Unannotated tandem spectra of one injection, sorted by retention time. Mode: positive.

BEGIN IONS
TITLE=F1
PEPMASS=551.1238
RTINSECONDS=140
135.0434 6
145.0280 4
163.0385 100
164.0418 8
213.0060 3
231.0191 4
237.0076 3
255.0193 5
273.0271 4
323.0468 3
387.0606 4
393.0525 9
405.0694 5
411.0605 16
429.0688 13
END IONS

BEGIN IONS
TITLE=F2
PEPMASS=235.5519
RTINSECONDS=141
71.9520 5
89.0404 19
98.9777 5
107.0492 10
108.9947 5
117.0323 35
124.9905 37
126.9733 9
135.0445 80
143.0012 24
145.0265 38
151.0043 7
152.9849 7
163.0381 100
164.0411 9
167.0018 11
170.9961 7
176.9881 4
185.0103 8
194.9975 5
213.0058 24
218.9928 6
231.0178 24
END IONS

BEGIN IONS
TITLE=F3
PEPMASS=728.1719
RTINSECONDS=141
163.0386 34
164.0423 5
355.1029 4
374.0756 7
377.0844 100
378.0875 12
585.1129 4
END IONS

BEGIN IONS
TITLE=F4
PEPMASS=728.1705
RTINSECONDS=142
163.0387 32
164.0427 3
355.1018 3
374.0771 6
377.0845 100
378.0886 11
585.1119 4
END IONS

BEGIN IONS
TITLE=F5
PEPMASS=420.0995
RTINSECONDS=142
117.0338 5
124.9925 4
135.0425 19
145.0321 10
146.0310 3
152.9863 3
163.0386 100
164.0422 8
167.0068 3
185.0121 5
213.0092 4
218.9915 4
231.0172 5
237.0072 7
249.0279 3
255.0174 6
273.0310 6
317.0542 3
369.0428 3
387.0588 5
393.0496 6
411.0605 9
END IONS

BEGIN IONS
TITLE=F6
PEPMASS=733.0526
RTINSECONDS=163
115.0368 20
131.0005 29
149.0132 16
377.0141 40
397.0275 7
602.0249 7
622.0286 100
623.0435 11
644.0123 56
END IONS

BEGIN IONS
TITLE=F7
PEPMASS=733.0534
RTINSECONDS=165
115.0371 19
131.0042 48
149.0112 23
377.0162 52
602.0101 14
622.0263 100
623.0349 17
644.0128 72
644.9882 9
END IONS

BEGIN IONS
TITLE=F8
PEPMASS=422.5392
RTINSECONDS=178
112.9912 12
131.0015 100
149.0113 33
276.9856 11
END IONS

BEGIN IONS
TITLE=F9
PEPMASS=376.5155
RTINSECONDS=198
131.0012 10
163.0374 4
172.0861 17
198.0666 7
200.0805 5
216.0765 8
243.0872 100
244.0891 14
248.9167 4
359.1329 6
END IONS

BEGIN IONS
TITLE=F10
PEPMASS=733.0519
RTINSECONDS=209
131.0015 46
149.0108 35
377.0143 35
602.0175 16
622.0286 100
623.0393 16
644.0136 45
END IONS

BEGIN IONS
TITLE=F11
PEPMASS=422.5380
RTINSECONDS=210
131.0013 100
149.0122 39
167.0212 23
393.9780 16
END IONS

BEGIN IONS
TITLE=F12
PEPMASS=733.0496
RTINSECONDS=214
112.9909 12
115.0365 20
131.0007 74
149.0103 12
377.0141 79
602.0313 13
622.0248 100
623.0425 26
644.0099 46
END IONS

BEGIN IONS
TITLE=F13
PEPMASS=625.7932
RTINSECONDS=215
393.9688 3
477.9888 4
478.9903 3
535.7605 10
536.2657 7
540.0059 11
541.0093 9
558.0168 4
559.0223 3
616.7875 25
617.2883 14
617.7900 5
622.0293 62
623.0321 100
624.0338 18
END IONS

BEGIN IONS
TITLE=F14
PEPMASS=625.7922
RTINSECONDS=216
393.9718 3
413.9774 4
455.9865 3
475.9973 3
477.9897 6
478.9894 3
535.7591 6
540.0066 12
541.0090 8
558.0182 4
559.0200 3
616.7870 13
617.2884 9
617.7908 4
622.0287 59
623.0320 100
624.0326 17
END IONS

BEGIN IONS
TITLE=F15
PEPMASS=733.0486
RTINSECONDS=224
131.0016 40
149.0116 15
377.0157 34
602.0308 15
622.0294 100
623.0429 15
644.0139 36
END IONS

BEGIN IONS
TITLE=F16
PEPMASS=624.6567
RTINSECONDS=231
477.9896 4
540.0054 11
558.0163 4
622.0289 100
623.0321 18
END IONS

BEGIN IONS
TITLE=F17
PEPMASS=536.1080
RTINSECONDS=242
135.0438 6
145.0285 8
163.0387 100
164.0416 12
179.0279 5
185.0216 7
197.0422 7
200.9881 4
215.0503 4
237.0084 7
273.0282 3
331.0767 5
359.0741 29
375.0331 3
377.0824 37
393.0519 4
411.0612 4
527.7647 17
528.2631 9
528.7675 5
END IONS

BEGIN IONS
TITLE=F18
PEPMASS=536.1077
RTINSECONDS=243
84.0836 4
112.0751 5
129.1000 3
163.0395 32
164.0404 8
179.0288 5
359.0745 16
360.0747 3
377.0840 25
378.0918 5
414.3344 6
521.1104 4
527.7639 100
528.2641 43
528.7675 15
END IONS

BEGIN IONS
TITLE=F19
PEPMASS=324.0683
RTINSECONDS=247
117.0335 18
131.0012 29
135.0437 35
145.0290 26
149.0106 9
163.0388 100
164.0440 11
170.9973 5
185.0182 5
200.9857 9
204.9768 5
218.9959 26
237.0065 14
238.0107 5
240.9964 5
255.0201 18
273.0274 12
311.0457 7
END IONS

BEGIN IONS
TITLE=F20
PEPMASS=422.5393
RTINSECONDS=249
131.0019 100
149.0116 35
163.0374 18
206.9675 15
END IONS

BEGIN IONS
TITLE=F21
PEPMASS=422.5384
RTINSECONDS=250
131.0001 100
149.0140 80
163.0372 18
280.4736 22
376.5147 21
END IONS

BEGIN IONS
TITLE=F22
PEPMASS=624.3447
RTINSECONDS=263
477.9881 5
540.0052 12
558.0162 4
622.0289 100
END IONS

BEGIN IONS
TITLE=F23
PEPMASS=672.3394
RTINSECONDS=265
86.0960 6
104.0530 6
129.1010 13
146.0595 22
159.0926 17
163.0369 5
183.1482 31
184.1080 5
188.0701 100
189.0733 15
205.0982 44
206.0974 10
211.1449 24
212.1020 36
212.1458 5
308.1619 6
318.1836 6
325.1840 13
394.2462 5
415.2339 13
422.2418 9
507.3298 5
535.3173 7
622.0222 8
661.3517 5
END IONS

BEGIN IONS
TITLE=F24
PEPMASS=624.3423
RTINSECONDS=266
477.9893 5
540.0052 12
558.0161 4
622.0286 100
END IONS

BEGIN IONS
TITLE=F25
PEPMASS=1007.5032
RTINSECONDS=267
101.0733 7
120.0784 8
183.1491 25
205.0971 7
211.1422 37
212.1019 28
212.1479 8
226.1198 29
240.0937 12
243.1449 11
318.1824 10
325.1858 18
354.1782 46
355.1959 8
371.2054 8
385.1821 8
415.2312 45
416.2356 10
422.2385 7
465.2097 8
482.2306 16
483.2386 8
535.3204 8
757.3666 10
905.4520 7
951.4506 12
951.9767 9
1007.4950 100
END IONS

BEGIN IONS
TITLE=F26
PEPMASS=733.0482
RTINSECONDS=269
131.0017 37
149.0118 9
377.0158 32
602.0318 12
622.0289 100
623.0365 17
624.0292 7
644.0087 54
645.0278 9
END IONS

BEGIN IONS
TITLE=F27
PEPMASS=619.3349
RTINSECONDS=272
120.0804 9
217.1321 4
219.1497 10
227.1017 5
247.1448 7
269.9358 5
287.9478 4
289.9430 5
291.9398 4
326.1681 4
329.9595 5
331.9529 10
349.9640 3
351.9607 8
353.9556 7
373.9615 4
393.9708 24
395.9683 5
413.9789 14
415.9721 16
455.9872 21
457.9849 7
475.9933 22
477.9884 40
540.0056 100
541.0078 10
558.0159 37
559.0181 4
END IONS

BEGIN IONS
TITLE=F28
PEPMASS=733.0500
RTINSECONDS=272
112.9937 11
131.0026 51
149.0091 16
377.0190 49
602.0192 16
622.0306 100
623.0257 25
641.0029 14
644.0114 88
645.0199 12
END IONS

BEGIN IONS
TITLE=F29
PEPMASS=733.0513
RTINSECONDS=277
115.0357 10
131.0013 51
132.0044 10
149.0133 8
377.0186 44
602.0179 9
622.0298 100
623.0304 14
644.0106 36
END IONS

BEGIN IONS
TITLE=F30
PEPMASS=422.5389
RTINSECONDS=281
98.9758 11
131.0011 100
149.0119 59
274.9312 11
393.9716 16
END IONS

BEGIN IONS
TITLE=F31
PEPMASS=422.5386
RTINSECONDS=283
112.9904 13
131.0019 100
149.0103 50
167.0233 10
289.9420 11
331.9559 10
393.9743 16
END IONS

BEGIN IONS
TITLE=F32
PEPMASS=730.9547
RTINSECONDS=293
70.0663 19
86.0973 16
131.0025 48
149.0114 19
169.1332 100
170.1351 20
183.1476 20
197.1280 78
211.1446 8
231.1698 14
310.2125 27
377.0198 35
461.2711 15
510.8030 23
511.3074 17
559.3262 26
559.8242 18
601.8865 12
602.0354 8
615.8713 32
616.3760 19
616.8719 13
622.0308 76
623.0381 14
644.0029 9
672.4157 15
672.9139 12
730.9453 34
END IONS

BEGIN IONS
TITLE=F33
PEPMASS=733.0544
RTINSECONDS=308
131.0008 39
149.0112 21
223.0499 16
377.0193 32
602.0253 14
622.0262 100
623.0400 13
644.0073 44
645.0022 10
END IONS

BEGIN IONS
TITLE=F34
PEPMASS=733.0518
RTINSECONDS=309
131.0010 29
149.0099 28
377.0163 69
386.0173 10
397.0243 10
622.0300 100
623.0338 9
644.0092 55
END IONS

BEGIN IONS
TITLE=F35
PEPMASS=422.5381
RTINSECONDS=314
98.9766 21
112.9917 25
131.0014 100
149.0131 68
413.9802 14
END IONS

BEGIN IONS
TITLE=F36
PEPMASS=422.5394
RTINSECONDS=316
58.9622 9
112.9935 26
131.0012 100
149.0121 28
373.9632 14
END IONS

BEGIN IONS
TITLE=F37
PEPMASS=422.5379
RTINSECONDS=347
98.9741 19
112.9907 36
131.0017 100
149.0098 67
393.9713 21
END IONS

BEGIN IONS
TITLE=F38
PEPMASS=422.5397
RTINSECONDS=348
112.9919 21
131.0020 100
149.0139 24
167.0218 15
END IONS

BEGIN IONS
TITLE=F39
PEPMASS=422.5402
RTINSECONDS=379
131.0021 100
149.0124 29
415.9722 14
END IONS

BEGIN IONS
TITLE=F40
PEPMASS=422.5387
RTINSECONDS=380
131.0004 100
149.0119 66
317.4904 15
351.9620 19
END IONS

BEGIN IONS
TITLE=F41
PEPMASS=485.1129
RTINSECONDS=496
301.0549 5
485.1123 100
END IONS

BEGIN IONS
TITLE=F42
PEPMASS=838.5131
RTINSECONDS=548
86.0975 5
146.9820 29
184.0743 11
573.4861 6
574.4902 15
575.5043 40
576.5073 20
597.4850 35
598.4884 12
721.4851 42
722.4828 20
780.5511 100
781.5551 44
782.5620 12
838.5171 7
END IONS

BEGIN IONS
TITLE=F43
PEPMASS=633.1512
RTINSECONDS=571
223.0650 4
225.0564 2
227.0422 2
268.9950 3
285.0102 2
343.0157 2
355.0684 4
356.0712 5
357.0682 7
358.0703 2
361.0286 2
372.1028 3
373.1006 4
633.1504 100
END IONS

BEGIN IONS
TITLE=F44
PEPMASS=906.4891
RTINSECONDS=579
104.1076 4
283.0217 4
303.9836 4
305.9788 100
306.9815 17
597.4905 4
605.5500 5
738.5073 6
904.5167 4
906.4893 38
END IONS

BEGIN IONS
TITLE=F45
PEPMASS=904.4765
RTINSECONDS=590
146.9816 5
303.9869 6
305.9803 100
306.9828 17
307.9838 6
603.5329 3
904.4760 34
END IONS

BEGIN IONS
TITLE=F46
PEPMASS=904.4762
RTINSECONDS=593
289.9807 3
303.9861 5
305.9802 100
306.9813 25
307.9860 4
601.5101 3
738.5070 3
904.4762 38
END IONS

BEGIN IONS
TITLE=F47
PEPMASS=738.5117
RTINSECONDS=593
109.1012 5
120.9642 4
121.1003 4
123.1161 5
135.1136 5
161.1305 3
164.0081 13
263.2372 6
265.2500 5
306.2811 28
307.2825 6
308.2957 11
313.2728 4
337.2746 8
433.2279 11
575.4675 3
575.5036 6
597.4359 3
597.4822 9
598.4908 7
599.5027 6
600.4943 3
601.5181 100
602.5205 18
603.5353 4
695.4626 9
738.5085 12
END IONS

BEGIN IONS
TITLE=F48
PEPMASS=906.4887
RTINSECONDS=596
246.9095 3
305.9798 100
306.9821 26
307.9846 7
605.5534 3
626.2464 3
904.4787 29
906.4910 30
END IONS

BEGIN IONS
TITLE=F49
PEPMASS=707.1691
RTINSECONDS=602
184.0713 18
281.0499 7
355.0693 4
356.0723 8
357.0657 4
704.6257 15
705.6157 5
707.1674 100
END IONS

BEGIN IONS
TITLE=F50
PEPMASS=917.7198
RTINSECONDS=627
284.8080 4
319.2235 6
597.4895 5
637.4868 9
638.4901 5
878.7255 4
914.7355 3
917.7227 100
END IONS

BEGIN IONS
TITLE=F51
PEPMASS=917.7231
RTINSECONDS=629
190.9039 4
319.2225 3
597.4767 4
599.4990 3
621.4751 3
637.4793 9
638.4764 3
878.7348 3
917.7202 100
END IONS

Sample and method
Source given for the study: food metagenome
MS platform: maXis
Extract: ethanol-water (19:1)
Method: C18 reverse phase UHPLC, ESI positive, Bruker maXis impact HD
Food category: food_source_complex
Setting: solid material, frozen
Material: Pizza_cheese_with_vegetables_NS_as_to_type_of_crust
Data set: GFOP - Food - Beverage - Data set 1
